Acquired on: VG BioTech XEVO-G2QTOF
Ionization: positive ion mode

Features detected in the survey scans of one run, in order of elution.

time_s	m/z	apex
307	169.122	1.5e2
307	130.006	1.3e2
307	181.121	1.1e2
308	1133.331	2.9e2
308	635.217	2.7e2
308	130.964	1.4e2
310	761.134	3.8e2
310	512.189	3.4e2
310	663.135	2.7e2
310	590.116	1.4e2
311	362.104	3.4e2
311	761.115	2.5e2
312	537.227	4.1e2
313	473.161	1.2e2
314	1019.365	2.0e2
314	1019.326	1.2e2
315	538.216	2.1e2
315	599.211	1.6e2
315	186.955	1.5e2
316	223.128	1.3e2
318	595.159	2.9e2
318	449.203	2.2e2
318	147.932	2.2e2
318	155.109	2.0e2
318	574.138	2.0e2
318	211.132	1.6e2
318	533.248	1.5e2
319	632.180	3.7e2
319	475.175	1.9e2
320	1119.357	4.2e2
320	594.177	3.6e2
320	632.274	2.8e2
320	125.057	1.7e2
320	225.149	1.7e2
320	227.159	1.6e2
320	720.150	1.4e2
321	738.348	3.9e2
321	535.239	2.2e2
321	626.194	1.3e2
321	202.114	1.1e2
322	557.224	2.7e2
322	535.193	2.3e2
322	539.205	1.6e2
322	449.114	1.4e2
322	577.302	1.2e2
323	613.198	3.0e2
323	167.143	2.5e2
324	158.002	3.1e2
324	112.017	2.9e2
324	467.247	2.0e2
324	224.165	1.6e2
324	638.191	2.6e2
324	595.176	2.6e2
324	497.219	1.9e2
324	485.250	1.8e2
324	467.238	1.7e2
324	186.961	1.6e2
326	579.203	3.2e2
326	621.188	2.5e2
326	495.213	2.0e2
326	133.100	1.2e2
327	491.168	3.4e2
327	584.225	2.8e2
327	549.211	1.8e2
327	610.276	1.6e2
327	188.956	1.4e2
327	209.150	1.3e2
327	1266.349	1.1e2
328	1054.398	4.2e2
328	499.236	3.2e2
328	548.198	2.7e2
328	527.138	2.1e2
328	481.180	1.7e2
328	155.106	1.6e2
328	125.098	1.6e2
328	628.150	1.6e2
330	1072.393	3.8e2
330	1134.342	3.3e2
330	1252.309	3.0e2
330	1035.371	2.1e2
330	765.118	1.9e2
330	481.189	1.5e2
331	761.124	2.6e2
331	183.139	1.2e2
334	163.039	3.3e2
334	809.086	1.9e2
334	224.169	1.3e2
335	525.264	2.8e2
335	139.111	2.6e2
336	110.018	3.1e2
336	125.094	1.6e2
336	729.181	1.3e2
336	503.266	3.0e2
336	485.251	1.7e2
336	581.187	1.6e2
337	547.203	3.0e2
337	137.093	1.3e2
337	169.981	2.5e2
337	465.184	1.8e2
337	212.164	1.3e2
337	130.008	2.6e2
337	454.265	1.7e2
337	171.992	1.6e2
337	130.967	1.1e2
338	449.109	1.9e2
338	467.237	1.2e2
339	143.037	1.5e2
339	607.159	4.2e2
339	183.136	1.6e2
339	643.386	1.3e2
339	184.986	1.1e2
340	188.199	4.2e2
340	545.197	3.4e2
340	130.964	2.0e2
340	1290.493	1.9e2
340	590.246	1.5e2
340	565.215	2.2e2
340	1289.825	2.0e2
340	541.220	1.3e2
340	102.013	1.3e2
340	139.985	1.2e2
340	169.121	1.2e2
342	481.183	2.7e2
342	493.201	1.5e2
343	595.176	3.6e2
343	539.194	3.1e2
343	163.035	2.7e2
343	481.194	2.6e2
343	657.184	2.1e2
343	224.163	1.7e2
343	239.166	1.5e2
343	128.952	1.5e2
343	646.264	1.3e2
343	567.241	2.2e2
343	630.276	1.5e2
343	447.190	1.2e2
343	549.165	1.2e2
343	143.042	1.2e2
344	639.184	2.9e2
344	546.220	1.9e2
344	464.179	1.5e2
344	139.987	1.5e2
344	130.969	1.4e2
344	157.120	1.3e2
345	139.112	1.9e2
345	209.154	1.4e2
345	441.302	1.4e2
345	395.334	3.1e2
346	690.232	4.3e2
346	639.171	1.9e2
346	111.521	1.6e2
346	184.982	1.3e2
346	640.185	1.3e2
346	421.239	1.3e2
347	690.214	3.4e2
350	591.150	4.0e2
350	163.038	3.8e2
350	552.222	2.7e2
350	147.931	1.7e2
350	195.135	1.5e2
350	501.207	1.4e2
352	1121.386	3.7e2
352	749.123	3.2e2
352	1234.362	2.6e2
352	1040.417	2.5e2
352	720.150	1.7e2
352	721.148	1.3e2
354	183.140	1.4e2
354	169.120	1.1e2
356	169.086	2.2e2
356	911.441	1.5e2
356	927.459	1.4e2
356	528.236	1.3e2
356	224.168	1.3e2
356	643.369	1.2e2
358	537.212	3.1e2
358	909.459	2.4e2
358	661.393	1.8e2
358	644.398	1.5e2
358	537.226	1.5e2
358	891.406	1.2e2
358	892.446	1.2e2
358	891.448	1.1e2
359	158.005	4.2e2
359	512.193	2.1e2
360	529.186	2.4e2
360	565.205	3.3e2
360	611.154	2.9e2
360	223.987	1.8e2
360	139.111	1.4e2
360	616.285	1.3e2
361	142.121	1.6e2
361	90.505	1.1e2
362	550.200	3.2e2
362	610.165	2.8e2
362	153.126	1.8e2
362	628.264	1.7e2
362	147.931	1.5e2
362	149.931	1.3e2
363	1091.331	2.3e2
